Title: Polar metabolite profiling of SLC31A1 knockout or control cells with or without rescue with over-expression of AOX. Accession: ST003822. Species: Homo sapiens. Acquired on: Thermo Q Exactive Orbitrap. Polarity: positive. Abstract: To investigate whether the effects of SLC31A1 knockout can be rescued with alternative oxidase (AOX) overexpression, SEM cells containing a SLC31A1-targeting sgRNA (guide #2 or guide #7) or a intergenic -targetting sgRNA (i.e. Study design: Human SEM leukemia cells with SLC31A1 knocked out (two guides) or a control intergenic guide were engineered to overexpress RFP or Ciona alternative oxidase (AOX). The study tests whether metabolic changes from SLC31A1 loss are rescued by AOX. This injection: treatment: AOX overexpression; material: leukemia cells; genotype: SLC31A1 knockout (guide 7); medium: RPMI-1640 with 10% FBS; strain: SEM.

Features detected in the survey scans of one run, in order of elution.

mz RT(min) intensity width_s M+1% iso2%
297.056 11.87 9.8e4 17 - -
993.903 11.87 8.0e4 34 - -
710.502 11.87 7.1e4 28 - -
215.016 11.87 6.5e4 14 - -
256.030 11.87 3.8e4 14 - -
512.123 11.87 3.1e4 18 - -
363.066 11.90 3.6e5 14 15 -
490.140 11.90 1.1e5 35 - -
830.421 11.90 3.8e4 11 - -
636.159 11.90 3.7e4 20 - -
315.067 11.90 3.5e4 12 - -
152.092 11.90 3.3e4 20 - -
320.000 11.90 2.4e4 6 - -
188.176 11.92 2.6e5 63 10 -
993.702 11.92 1.1e5 31 - -
993.302 11.92 9.5e4 34 - -
352.086 11.92 6.9e4 35 - -
507.054 11.92 6.3e4 23 - -
529.082 11.92 6.2e4 32 - -
375.052 11.92 5.2e4 38 - -
398.091 11.92 4.2e4 48 - -
240.142 11.92 3.3e4 139 - -
128.071 11.92 2.6e4 193 - -
709.929 11.95 2.6e5 34 - -
317.049 11.95 2.2e5 34 15 -
828.086 11.95 1.6e5 21 86 -
357.042 11.95 1.5e5 28 - -
827.919 11.95 1.4e5 34 139 -
474.097 11.95 1.1e5 14 - -
567.115 11.95 4.5e4 84 - -
335.060 11.95 4.5e4 35 - -
482.114 11.95 3.8e4 83 - -
172.116 11.95 3.6e4 366 - -
243.965 11.95 3.4e4 21 - -
607.110 11.95 3.2e4 46 - -
518.089 11.95 3.1e4 12 - -
784.021 11.95 2.7e4 8 - -
566.133 11.95 2.5e4 17 - -
710.073 11.97 2.3e5 52 - -
710.216 11.97 1.8e5 35 - -
